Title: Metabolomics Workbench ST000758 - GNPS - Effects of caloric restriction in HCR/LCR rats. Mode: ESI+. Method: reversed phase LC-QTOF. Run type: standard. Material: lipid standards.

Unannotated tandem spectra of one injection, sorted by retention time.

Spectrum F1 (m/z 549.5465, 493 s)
moz = [57.0726,71.0874,107.0503,108.0535,121.0652,149.0602,150.0633,163.1121,164.1151,167.0707,168.0738,205.1221,206.1259,219.1744,220.1777,419.0151,419.3520,420.3557,474.8909,475.4146,476.4177,532.4799];
relInt = [1.9,1.5,25.0,9.5,3.0,68.4,29.1,12.3,5.9,41.5,16.2,6.6,3.9,5.6,4.5,1.5,50.1,100.0,2.0,32.3,84.6,29.9];

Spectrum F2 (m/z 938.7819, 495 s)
moz = [113.1332,149.0231,149.0592,167.0334,167.0702,261.1480,279.1581,391.2838,408.3092,419.3504,475.4121,531.4772,548.5027,938.7766];
relInt = [1.9,14.6,2.3,4.3,2.8,3.5,7.8,100.0,3.6,20.8,39.7,7.3,54.6,23.4];

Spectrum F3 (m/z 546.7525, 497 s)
moz = [88.1138,89.0605,121.0665,165.0903,177.1145,219.1022,221.1166,259.1676,371.2359,385.2525,385.3425,424.8451,427.3153,466.9578,473.3988,486.8416,511.3570,511.4814,529.3600,529.3779,529.4575,529.4948];
relInt = [8.6,6.0,6.2,7.2,7.5,8.3,33.3,23.1,5.4,14.4,5.5,11.6,69.5,21.2,19.8,9.3,12.7,6.3,16.1,64.5,100.0,25.8];

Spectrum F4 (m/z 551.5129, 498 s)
moz = [107.0493,108.0530,109.0555,149.0594,150.0636,151.0647,152.0664,163.1109,167.0718,168.0739,169.0746,170.0789,206.1269,219.1764,420.3566,421.3597,422.3625,476.4159,477.4208,478.4239,534.4890,551.5142];
relInt = [10.2,8.1,3.3,19.4,18.8,10.8,2.8,2.9,8.2,9.8,7.9,3.4,2.6,2.6,10.2,41.9,52.7,4.3,36.7,91.9,15.5,100.0];

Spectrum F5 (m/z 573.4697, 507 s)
moz = [59.0633,182.1906,183.1963,309.2115,415.2737,453.1965,471.1938,512.9932,538.3404,538.4894,573.4727];
relInt = [21.5,5.7,3.4,0.7,8.0,0.9,9.7,1.0,3.9,6.8,100.0];

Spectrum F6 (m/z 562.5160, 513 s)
moz = [57.0732,88.1132,89.0577,107.0496,149.0603,163.0425,167.0715,177.1032,219.1091,359.1617,413.2596,428.8918,433.3749,442.1178,465.3788,482.4092,489.4306,545.3151,545.4548,545.4839,545.5201,562.5233];
relInt = [4.4,15.1,5.8,6.7,36.9,7.1,15.6,3.7,11.4,5.8,7.5,3.8,51.4,5.8,10.0,28.5,100.0,4.3,16.6,6.5,6.5,41.0];

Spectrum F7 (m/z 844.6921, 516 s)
moz = [102.1284,163.1088,177.1275,201.0304,219.1743,243.0789,299.1396,351.1352,369.1483,407.1971,425.2061,463.2596,589.4004,645.4614,740.4789,767.4628,771.6360,784.4593,784.5822,824.9821,827.6656,844.6926];
relInt = [2.0,1.3,2.0,4.6,7.8,15.0,5.3,22.2,1.4,16.5,3.8,6.8,13.1,23.1,1.3,1.0,1.5,4.2,2.7,1.3,100.0,33.1];

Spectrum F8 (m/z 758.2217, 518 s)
moz = [147.0654,149.0453,207.0330,221.0847,225.0436,266.9988,281.0514,295.1036,299.0616,326.9662,341.0186,355.0704,359.0291,415.0369,429.0877,475.0038,503.1082,741.1940,755.7865,758.2226];
relInt = [1.2,0.9,0.9,3.1,0.8,0.7,14.9,0.9,3.3,1.2,7.0,5.8,1.6,5.7,10.4,0.5,14.2,0.6,0.7,100.0];

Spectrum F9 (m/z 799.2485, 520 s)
moz = [59.0626,113.1330,149.0232,150.0254,167.0344,168.0396,261.1495,261.1698,262.1496,279.1624,280.1598,391.2863,391.3206,392.2852,409.3179,514.8333,702.5331,737.0745,737.4155,739.0779,739.4006,799.2517];
relInt = [8.9,1.4,8.1,0.5,2.4,0.5,0.9,0.6,1.1,3.3,1.1,22.4,1.3,18.1,2.2,0.6,1.1,0.7,0.7,1.4,2.3,100.0];

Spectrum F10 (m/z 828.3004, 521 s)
moz = [88.1125,149.0215,243.0876,681.6883,828.3052];
relInt = [33.2,2.7,4.0,5.4,100.0];

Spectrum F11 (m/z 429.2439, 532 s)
moz = [59.0621,88.1130,102.1268,165.0897,211.9698,222.8120,222.9184,222.9731,227.1968,248.8850,309.0419,326.0189,326.9919,332.8478,340.9960,368.9584,369.1940,383.3284,393.2170,410.8694,415.9373,429.2398];
relInt = [1.8,1.6,0.8,1.4,1.1,1.6,1.1,1.1,3.6,1.1,5.6,2.6,5.9,2.0,1.3,4.2,14.3,21.6,2.9,3.7,6.7,100.0];

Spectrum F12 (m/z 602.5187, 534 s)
moz = [59.0619,88.1130,212.1162,284.9659,394.9233,413.2589,414.2723,427.2888,455.3596,469.3437,483.3671,525.2274,543.3718,602.5175];
relInt = [1.9,56.9,2.6,0.9,1.1,2.2,2.2,1.1,1.7,1.7,2.4,1.2,1.9,100.0];

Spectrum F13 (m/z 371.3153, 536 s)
moz = [55.0556,59.0622,88.1132,101.0639,129.0534,135.1175,144.1127,147.0633,164.9546,166.9514,182.9601,184.9624,194.9580,266.9736,268.2569,268.9770,298.9922,311.1642,354.3308,354.3469,354.3872,371.3179];
relInt = [4.2,23.7,4.9,5.5,20.6,2.5,3.4,3.4,15.1,17.1,5.7,10.1,14.5,8.1,2.3,100.0,4.9,5.0,2.7,19.1,3.1,10.5];

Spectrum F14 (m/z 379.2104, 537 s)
moz = [73.0651,129.0168,135.0757,149.0233,154.9316,172.9405,172.9608,196.9384,214.9549,232.9635,237.9134,250.0845,256.9690,256.9982,258.9407,258.9595,261.1613,274.9819,275.0129,276.9818,318.9943,379.2091];
relInt = [2.9,2.6,5.3,41.4,4.3,29.1,3.0,5.3,100.0,16.3,3.5,3.6,17.1,38.5,14.1,16.2,3.7,21.5,9.5,14.6,6.1,20.0];

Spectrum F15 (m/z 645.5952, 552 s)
moz = [57.0712,71.0845,85.1073,98.9838,113.1283,141.1619,183.2080,279.0961,281.1879,463.3827,549.1010,610.5758,628.5812,628.6173,645.6032];
relInt = [11.7,3.2,1.5,18.0,1.4,1.0,17.2,4.1,26.8,19.8,5.7,4.0,3.4,6.8,100.0];

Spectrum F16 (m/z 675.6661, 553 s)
moz = [360.3529,640.6290,658.6378,675.6660];
relInt = [31.0,100.0,3.0,11.5];

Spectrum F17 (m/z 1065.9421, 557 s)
moz = [113.1324,149.0233,167.0340,261.1490,279.1592,360.3525,391.2850,392.2893,408.3116,639.6248,640.6293,658.6389,675.6658,1065.9436];
relInt = [1.4,11.2,3.5,3.3,7.3,5.0,100.0,1.4,3.4,1.0,75.9,3.7,26.8,22.8];

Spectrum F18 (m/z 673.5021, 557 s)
moz = [281.2860,358.3396,638.6158,640.6223,656.6043,656.6242];
relInt = [1.8,15.1,100.0,3.7,1.4,2.8];

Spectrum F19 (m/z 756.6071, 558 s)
moz = [337.2421,355.2540,360.3498,397.2940,415.3086,416.3046,636.5429,643.6466,696.5841,714.5952,754.1438,756.6063];
relInt = [14.2,6.2,0.5,1.8,0.6,0.8,0.5,0.9,32.3,2.9,0.5,100.0];

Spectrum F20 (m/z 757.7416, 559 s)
moz = [83.0879,100.1132,337.2415,338.2432,355.2524,356.2577,397.2961,398.2967,416.3108,637.5446,696.5826,696.6102,697.5896,715.5981,755.1656,755.1898,755.3043,755.7554,757.7432];
relInt = [1.2,22.8,23.7,19.5,12.9,8.5,2.2,2.9,2.2,1.5,5.1,1.2,77.8,6.0,1.4,1.8,1.4,2.1,100.0];

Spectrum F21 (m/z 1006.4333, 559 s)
moz = [331.2364,337.2479,348.2792,348.3249,355.2545,640.6185,677.1124,677.1401,677.6125,678.1134,680.6165,696.5753,756.6336,939.4525,1003.1529,1003.2059,1006.4280];
relInt = [0.8,1.6,1.5,1.0,1.4,1.8,3.4,0.9,66.5,8.3,1.0,3.1,0.9,1.0,0.7,3.3,100.0];

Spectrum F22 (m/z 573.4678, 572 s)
moz = [59.0641,88.1119,182.1906,513.2202];
relInt = [100.0,5.3,26.7,12.8];

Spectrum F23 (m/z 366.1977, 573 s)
moz = [88.1131,89.0610,149.0255,201.0490,279.0947,295.2242,305.9416,306.1293,313.2509,331.2639,347.9810,349.2011,349.2513,349.2989,366.1991];
relInt = [54.7,1.2,4.6,12.2,100.0,2.7,1.4,1.4,2.9,3.4,1.5,1.5,16.1,8.1,12.6];

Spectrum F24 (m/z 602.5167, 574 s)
moz = [88.0761,88.1127,212.1105,343.2463,384.3078,413.2947,441.3363,482.1360,483.3723,561.5062,602.5199];
relInt = [1.3,50.9,0.7,1.8,0.9,1.0,2.0,2.1,6.6,1.1,100.0];

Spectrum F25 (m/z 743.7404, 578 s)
moz = [88.1128,221.0480,237.0429,352.3579,353.2108,353.2296,353.2485,353.3117,353.3609,461.2879,473.3223,491.3413,623.3032,663.4128,683.5161,690.5037,708.5100,708.5908,708.6660,726.5223,726.6710,743.7354];
relInt = [22.3,3.1,4.1,6.8,3.6,4.8,3.3,4.5,4.1,2.4,5.4,6.5,3.0,3.3,3.1,4.3,13.1,3.6,3.4,16.0,2.5,100.0];

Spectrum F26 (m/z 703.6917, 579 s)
moz = [360.3532,388.3831,668.6617,686.6633,703.6930];
relInt = [6.9,9.2,100.0,1.2,12.4];

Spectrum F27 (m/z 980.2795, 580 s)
moz = [207.0321,221.0842,281.0514,291.2326,295.1039,299.0618,341.0185,355.0699,359.0278,369.1222,415.0371,429.0891,503.1078,655.4944,963.2510,963.7308,977.1314,980.2791];
relInt = [0.7,3.1,6.8,1.2,1.5,1.9,3.7,9.0,0.8,1.0,2.3,12.5,10.5,1.5,1.9,12.7,0.7,100.0];

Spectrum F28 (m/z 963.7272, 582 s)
moz = [291.2326,347.2564,655.4958,859.6102,960.6893,963.7316];
relInt = [10.5,2.3,13.2,0.9,1.0,100.0];

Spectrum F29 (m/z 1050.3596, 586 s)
moz = [88.1122,88.1228,988.5214,999.8176,1050.3523];
relInt = [14.3,3.5,1.0,5.5,100.0];

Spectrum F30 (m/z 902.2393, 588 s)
moz = [253.3090,254.3178,596.7700,596.8029,597.7733,597.8170,598.7762,598.7899,612.8884,613.8907,614.8981,680.1514,780.2379,902.2357];
relInt = [1.1,2.6,8.5,0.6,35.2,1.3,1.0,5.5,10.4,19.3,2.3,0.6,1.3,100.0];

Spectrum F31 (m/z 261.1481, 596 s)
moz = [56.9695,88.1126,98.9761,99.9793,116.9861,140.0018,141.0034,141.0377,158.9961,159.0328,159.9715,160.0004,160.0360,178.0155,178.0463,200.9993,201.0236,201.0641,201.1013,219.0508,226.1721,244.1959];
relInt = [6.3,5.7,100.0,27.6,12.2,22.5,19.4,16.7,16.7,21.9,6.9,18.0,24.4,8.5,8.9,12.6,15.6,12.0,8.2,7.7,4.7,7.4];

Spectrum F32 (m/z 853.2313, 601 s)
moz = [547.7684,548.7745,549.7785,550.7621,550.7908,580.8167,611.8923,612.8854,613.8892,617.5132,792.8400,818.6429,820.6591,853.2357];
relInt = [2.9,30.7,22.3,0.6,2.2,0.9,1.7,20.3,7.9,0.5,0.8,0.8,1.2,100.0];

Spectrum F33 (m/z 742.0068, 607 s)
moz = [351.3477,468.4121,495.4497,496.4337,523.4674,524.4675,576.8496,577.8496,659.9281,705.6893,706.6691,707.5255,724.5718,742.0067];
relInt = [0.5,1.0,0.6,0.9,0.9,1.6,1.1,26.7,10.3,0.8,1.6,0.6,1.0,100.0];

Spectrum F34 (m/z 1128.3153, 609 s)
moz = [207.0311,221.0834,281.0508,295.1028,299.0616,341.0180,355.0699,369.1214,415.0376,429.0883,503.1068,577.1242,651.1436,1095.2545,1111.2833,1124.6901,1128.3137];
relInt = [0.5,2.8,3.5,1.6,1.0,2.0,11.1,1.1,1.1,12.3,4.2,1.4,0.8,0.6,3.9,0.7,100.0];

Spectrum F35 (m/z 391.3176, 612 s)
moz = [57.0724,71.0870,113.1327,121.0283,149.0237,167.0341,261.1492,279.1595];
relInt = [1.8,3.0,2.8,1.6,100.0,13.8,2.3,7.2];

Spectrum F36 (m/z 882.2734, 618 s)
moz = [577.8088,578.7982,578.8240,578.8537,579.8021,579.8280,580.8306,581.8138,581.8356,582.8345,609.8650,610.8693,610.9046,611.8640,611.8871,611.9152,612.8782,612.9160,822.4170,882.2705];
relInt = [17.2,4.3,11.8,0.7,1.0,14.0,11.4,0.7,3.7,1.0,15.8,9.3,2.4,2.2,3.2,0.7,4.3,1.4,2.0,100.0];

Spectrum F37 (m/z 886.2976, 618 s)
moz = [580.8268,581.8370,582.8411,583.8606,612.8878,612.9030,613.8911,614.8941,614.9094,886.2992];
relInt = [4.8,52.0,4.1,1.0,1.1,0.6,24.2,1.3,1.0,100.0];

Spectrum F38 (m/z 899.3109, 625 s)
moz = [593.8412,594.8430,595.8511,596.8578,597.8706,598.8885,609.8652,610.8188,610.8766,611.8735,612.8877,613.8964,817.6449,839.0630,839.5394,896.4245,896.4452,899.3072];
relInt = [1.8,17.3,18.4,10.5,4.8,0.6,0.6,0.6,10.7,9.9,5.2,1.7,0.7,0.7,0.5,0.9,0.6,100.0];

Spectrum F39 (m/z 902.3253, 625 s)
moz = [596.8558,597.8606,598.8751,612.8912,613.8918,614.8920,899.4047,902.3234];
relInt = [2.9,56.7,3.7,2.0,25.5,2.8,0.8,100.0];

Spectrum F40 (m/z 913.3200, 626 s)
moz = [607.8546,608.8591,609.8665,610.8722,611.8774,612.8839,613.8924,614.8962,910.3820,913.3212];
relInt = [2.2,28.1,29.7,23.0,16.1,10.9,4.6,0.7,0.5,100.0];

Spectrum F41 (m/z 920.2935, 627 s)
moz = [612.8835,613.8918,614.8950,615.8977,616.9013,917.4039];
relInt = [3.4,44.0,93.0,100.0,7.1,2.7];

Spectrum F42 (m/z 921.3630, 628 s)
moz = [611.8798,612.8882,613.8899,614.8959,615.8990,616.9017,617.9039,632.8568,918.3866];
relInt = [1.8,2.5,20.3,62.1,100.0,90.6,3.4,2.0,2.8];

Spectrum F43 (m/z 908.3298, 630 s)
moz = [602.8267,603.8295,604.8348,605.8412,606.8447,607.8559,608.8586,609.8661,610.8704,611.8748,611.8978,612.8676,612.8976,613.8917,614.8915];
relInt = [8.9,78.8,100.0,86.2,85.3,94.4,71.0,53.3,48.6,19.7,5.4,5.5,6.5,7.8,13.7];

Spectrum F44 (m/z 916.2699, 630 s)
moz = [609.8890,610.8742,611.8784,612.8848,613.8916,614.8972,913.3982];
relInt = [3.4,23.0,100.0,95.6,61.0,10.7,5.4];

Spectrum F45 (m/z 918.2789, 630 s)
moz = [611.9016,612.8855,613.8902,614.8985,615.5159,615.7081,615.8968,915.4028];
relInt = [7.0,36.2,100.0,34.6,7.3,1.2,7.9,5.3];

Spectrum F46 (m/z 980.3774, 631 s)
moz = [80.0510,88.1130,291.2327,347.2635,429.1122,503.1140,655.5001,921.2907,922.3080,927.7924,963.7280,963.7718,980.3770];
relInt = [0.8,8.2,7.4,1.8,5.3,2.4,5.2,2.4,23.2,0.8,24.7,3.3,100.0];

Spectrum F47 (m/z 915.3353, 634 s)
moz = [609.8655,610.8726,611.8792,612.8849,613.8903,614.8940,912.3922,915.3323];
relInt = [4.2,39.4,41.6,26.5,10.2,1.4,1.0,100.0];

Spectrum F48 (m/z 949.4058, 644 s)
moz = [611.8818,612.8870,613.8928,614.8893,643.9387,644.9430,645.9474,646.9502,946.3557,949.4036];
relInt = [1.2,15.7,10.1,0.7,2.5,33.6,17.8,1.4,0.5,100.0];

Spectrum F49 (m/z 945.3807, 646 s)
moz = [608.8603,608.9622,609.8666,610.8519,610.8803,611.8679,611.9158,612.8533,612.8932,613.8990,639.9146,640.9150,641.9229,642.3886,642.9257,643.9402,643.9869,644.9451,645.9418,883.0449,927.9913,945.3778];
relInt = [4.7,0.9,8.8,1.3,6.7,4.2,1.1,1.3,2.2,1.9,0.9,15.8,20.4,0.9,11.4,7.5,0.7,3.5,3.5,1.1,0.8,100.0];

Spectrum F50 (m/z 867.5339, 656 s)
moz = [253.2526,254.2559,327.2893,577.6768,578.6760,579.5326,580.5362,582.1122,865.0273];
relInt = [3.8,1.6,1.3,1.7,3.4,100.0,99.5,2.3,3.5];

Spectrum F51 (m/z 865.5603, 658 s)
moz = [59.0638,88.1128,102.1294,579.5375,592.5341,593.5583,662.7191,764.5824,778.6369,805.5786,805.6267,830.8326];
relInt = [1.6,3.6,1.1,100.0,1.7,1.7,1.8,2.9,15.0,4.0,4.0,1.0];

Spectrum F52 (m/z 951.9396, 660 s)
moz = [102.1284,103.0880,103.1334,579.5361,580.5385,600.4910,880.7676,891.8025,934.7593,948.8878];
relInt = [100.0,4.0,12.9,9.2,7.2,2.4,11.8,3.7,5.3,3.1];

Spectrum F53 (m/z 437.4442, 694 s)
moz = [59.0650,88.1126,102.1279,149.0233,150.0272,214.9551,256.9640,274.9738,290.9885,292.9828,316.9904,317.0190,323.1254,350.3399,377.0477,377.1464,377.1991,377.2484,392.2899,420.2476,420.3223,437.4474];
relInt = [3.0,74.4,3.7,10.0,7.4,5.7,100.0,28.0,2.2,4.4,12.0,6.9,1.6,13.8,4.2,8.4,9.3,10.1,2.6,2.7,28.9,40.8];

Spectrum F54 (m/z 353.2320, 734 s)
moz = [88.1135,98.9778,221.0445,232.9196,232.9722,256.9641,292.8664,292.9955,293.0213,293.0625,311.0045,336.3010,353.2291];
relInt = [0.9,0.9,0.6,4.3,1.5,1.0,1.0,1.0,0.5,1.6,0.7,0.5,100.0];

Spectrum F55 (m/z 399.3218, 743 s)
moz = [88.1134,98.9773,102.1281,129.0599,173.0979,180.9772,199.0739,214.9489,234.9077,256.9646,274.9738,279.0131,296.2957,299.1614,320.9463,338.9678,339.1551,356.9793,363.3004,381.3148,382.3699,399.3257];
relInt = [2.8,1.0,1.1,1.2,3.8,1.8,3.2,1.8,1.3,19.5,4.9,1.1,4.2,3.5,1.0,46.7,6.4,7.7,1.9,19.1,4.0,100.0];

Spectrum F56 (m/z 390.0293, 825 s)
moz = [88.1129,102.1297,117.0744,149.0422,181.0164,223.0612,245.2265,255.0362,263.2386,264.0210,271.9399,276.8930,288.0378,294.9099,313.2742,346.0236,355.0712,355.2560,355.2883,373.2386,373.3047,373.3210];
relInt = [33.0,12.8,11.2,16.2,24.8,17.2,13.5,8.3,38.4,9.4,10.5,11.5,17.6,9.9,8.2,9.7,29.3,19.6,100.0,13.4,42.3,30.1];

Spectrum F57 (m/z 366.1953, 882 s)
moz = [88.1129,149.0248,201.0474,219.0611,279.0933,295.2301,306.1618,313.2406,331.2624,349.2620,349.2975,366.1988];
relInt = [57.6,1.2,9.6,1.7,100.0,5.5,1.2,2.2,5.5,2.9,4.5,20.1];

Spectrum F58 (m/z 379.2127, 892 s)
moz = [88.1123,149.0223,172.9415,196.9434,214.9528,232.9645,256.9590,256.9730,257.0050,257.9645,258.9633,258.9807,274.9802,275.0170,276.9643,318.8923,318.9634,318.9992,319.0140,319.0344,319.1999,379.2141];
relInt = [5.4,28.2,12.0,5.7,100.0,25.9,10.3,6.5,9.2,6.0,33.3,9.8,7.9,19.7,14.7,13.3,10.9,6.1,7.9,7.3,6.1,17.8];

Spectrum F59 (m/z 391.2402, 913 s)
moz = [57.0725,71.0872,113.1326,121.0284,149.0237,167.0340,261.1489,279.1599];
relInt = [1.9,2.8,2.9,1.8,100.0,13.2,2.0,7.1];

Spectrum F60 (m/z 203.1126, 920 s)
moz = [82.9987,101.0086,101.9501,102.9561,111.0038,119.0190,123.0800,125.0260,142.9767,143.0190,143.0561,144.0944,151.0753,161.0322,161.0655,161.0941,161.9674,162.0073,167.0757,168.1055,186.1167,203.1103];
relInt = [59.3,100.0,23.0,5.0,6.3,26.5,3.3,3.3,3.0,18.1,53.3,3.6,2.7,10.1,33.6,10.1,12.6,4.4,2.9,5.1,8.1,26.8];
